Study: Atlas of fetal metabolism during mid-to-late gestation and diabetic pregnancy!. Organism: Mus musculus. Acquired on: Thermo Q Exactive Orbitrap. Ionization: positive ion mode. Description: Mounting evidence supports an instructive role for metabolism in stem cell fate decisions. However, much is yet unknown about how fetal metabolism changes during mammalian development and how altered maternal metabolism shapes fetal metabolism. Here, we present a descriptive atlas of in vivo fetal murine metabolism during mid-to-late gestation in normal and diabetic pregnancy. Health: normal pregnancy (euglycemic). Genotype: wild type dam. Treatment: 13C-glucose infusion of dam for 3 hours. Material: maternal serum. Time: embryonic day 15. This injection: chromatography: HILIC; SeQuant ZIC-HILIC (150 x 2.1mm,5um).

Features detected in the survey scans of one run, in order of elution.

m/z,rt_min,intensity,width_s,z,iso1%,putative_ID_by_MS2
133.060,7.63,4.4e6,21,1,12,
169.058,7.63,1.1e6,12,1,21,
147.081,7.63,6.7e5,24,-,-,
147.053,7.63,4.6e5,18,-,-,
131.053,7.67,6.1e6,30,-,-,
446.185,7.73,3.2e6,15,1,16,C16H32NO13+
177.086,7.73,9.5e5,18,-,-,
363.149,7.73,4.2e5,9,-,-,
249.107,7.78,1.1e7,12,1,9,C9H17N2O6+
316.082,7.78,7.5e5,15,1,13,
511.106,7.78,6.5e5,18,1,34,
219.097,7.78,5.9e5,18,-,-,
106.050,7.78,5.2e5,9,-,-,
217.081,7.83,8.5e6,12,1,8,C8H13N2O5+
134.044,7.83,5.9e5,21,-,-,
227.113,7.83,4.3e5,18,-,-,
190.070,7.88,5.2e6,15,-,-,N-acetyl-dl-glutamic acid; C7H11NO5 [M+H]+
192.077,7.88,1.5e6,15,-,-,
191.074,7.88,1.4e6,15,-,-,
288.074,7.88,7.7e5,21,1,24,
193.080,7.88,6.5e5,15,-,-,
331.043,7.92,1.6e8,15,1,11,
661.080,7.92,1.8e7,12,1,23,
372.070,7.92,1.5e7,18,1,14,
496.062,7.92,7.8e6,12,-,-,
349.054,7.92,4.2e6,15,1,10,
335.036,7.92,3.3e6,15,1,10,
496.563,7.92,2.3e6,12,1,9,
186.539,7.92,1.8e6,15,2,12,
293.043,7.92,1.7e6,30,1,10,
293.229,7.92,1.4e6,21,1,12,
73.453,7.92,9.6e5,12,-,-,
292.967,7.92,8.9e5,12,-,-,
661.581,7.92,8.8e5,12,-,-,
390.080,7.92,8.5e5,15,-,-,
665.072,7.92,7.8e5,12,1,23,
498.057,7.92,5.6e5,18,-,-,
353.025,7.92,5.5e5,18,-,-,
826.098,7.92,5.4e5,15,2,66,
991.116,7.92,5.4e5,12,1,40,
